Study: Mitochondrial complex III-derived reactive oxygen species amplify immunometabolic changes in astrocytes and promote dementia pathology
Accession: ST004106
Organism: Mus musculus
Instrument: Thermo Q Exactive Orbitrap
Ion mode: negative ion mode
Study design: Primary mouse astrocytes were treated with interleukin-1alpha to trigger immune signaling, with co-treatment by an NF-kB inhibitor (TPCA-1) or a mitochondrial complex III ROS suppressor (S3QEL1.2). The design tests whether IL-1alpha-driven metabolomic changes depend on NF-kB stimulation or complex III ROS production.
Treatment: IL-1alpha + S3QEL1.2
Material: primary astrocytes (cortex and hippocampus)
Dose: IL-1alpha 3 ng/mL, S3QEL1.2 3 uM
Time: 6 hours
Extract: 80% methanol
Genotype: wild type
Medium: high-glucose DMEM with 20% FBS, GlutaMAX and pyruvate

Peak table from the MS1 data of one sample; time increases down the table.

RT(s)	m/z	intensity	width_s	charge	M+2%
664	254.012	6.3e4	6	-	-
664	118.969	6.0e4	21	-	-
664	153.869	5.7e4	8	-	-
664	499.078	5.5e4	11	-	-
664	393.131	5.5e4	10	-	-
664	521.059	4.6e4	5	-	-
664	233.154	4.4e4	17	-	-
664	316.012	4.0e4	14	-	-
664	222.098	4.0e4	8	-	-
664	171.077	3.7e4	10	-	-
664	157.025	3.6e4	13	-	-
664	118.023	3.6e4	13	-	-
665	459.060	2.1e5	11	-	-
665	299.099	2.0e5	13	-	-
665	461.057	1.5e5	11	-	-
665	642.126	1.3e5	10	1	54
665	168.031	4.4e4	18	-	-
665	150.056	4.2e4	14	-	-
665	377.113	3.4e4	13	-	-
665	296.012	3.1e4	8	-	-
667	345.141	3.0e5	12	1	-
667	437.078	1.7e5	8	-	-
667	620.144	1.6e5	8	-	-
667	622.141	1.2e5	10	-	-
667	439.075	1.1e5	8	-	-
667	168.035	9.3e4	11	-	-
667	356.103	7.2e4	25	-	-
667	803.209	7.1e4	6	-	-
667	199.072	4.9e4	14	-	-
667	825.191	4.9e4	6	-	-
667	139.999	4.8e4	10	-	-
667	155.035	4.7e4	13	-	-
667	136.048	3.9e4	49	-	-
668	122.985	2.4e5	13	-	-
668	287.101	1.4e5	11	-	-
668	187.061	8.0e4	21	-	-
668	216.099	6.5e4	12	-	-
668	767.232	5.8e4	5	-	-
668	148.044	5.5e4	23	-	-
668	163.040	3.8e4	14	-	-
